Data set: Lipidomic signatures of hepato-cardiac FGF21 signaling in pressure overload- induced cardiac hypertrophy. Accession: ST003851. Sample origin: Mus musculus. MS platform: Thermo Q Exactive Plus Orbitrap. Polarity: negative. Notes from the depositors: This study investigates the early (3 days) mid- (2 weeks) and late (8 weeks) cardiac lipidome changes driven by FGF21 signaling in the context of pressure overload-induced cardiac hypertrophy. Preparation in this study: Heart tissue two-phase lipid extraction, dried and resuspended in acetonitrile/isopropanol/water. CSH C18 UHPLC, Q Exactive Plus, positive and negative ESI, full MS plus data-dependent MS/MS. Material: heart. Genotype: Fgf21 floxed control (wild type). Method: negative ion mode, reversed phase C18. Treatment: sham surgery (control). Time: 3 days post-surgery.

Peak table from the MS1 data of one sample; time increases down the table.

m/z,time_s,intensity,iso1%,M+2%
871.617,699,1.1e5,69,-
509.025,699,7.7e4,-,-
917.608,699,2.3e5,69,33
820.620,699,8.9e4,62,-
633.559,699,6.3e4,-,-
952.560,700,2.8e5,59,26
743.598,700,2.6e5,41,-
403.022,700,8.1e4,-,-
483.009,700,7.5e4,-,-
932.640,701,1.0e5,-,-
908.631,701,2.9e5,-,-
929.485,701,1.6e5,62,-
928.488,701,6.8e4,-,-
924.493,702,1.6e5,-,-
880.482,702,1.6e5,59,-
756.556,702,9.0e4,-,-
915.462,702,8.3e4,-,-
844.549,703,8.4e4,-,-
220.887,703,2.5e5,-,-
219.005,704,6.3e4,-,-
245.004,705,8.4e4,-,-
297.163,705,7.8e4,-,-
413.026,705,6.7e4,-,-
916.465,705,6.3e4,-,-
816.614,706,2.9e5,-,-
827.621,706,7.8e4,-,-
389.006,706,7.1e4,-,-
557.026,706,6.4e4,-,-
493.013,706,6.3e4,-,-
183.007,707,8.4e4,-,-
802.578,708,1.3e5,-,-
499.021,709,6.6e4,-,-
817.617,710,1.7e5,27,-
789.565,711,1.7e5,27,-
215.845,712,1.9e5,-,-
702.546,712,1.5e5,48,-
198.864,712,1.5e5,-,-
259.901,712,1.1e5,-,-
267.007,712,8.1e4,-,-
874.581,712,6.3e4,-,-
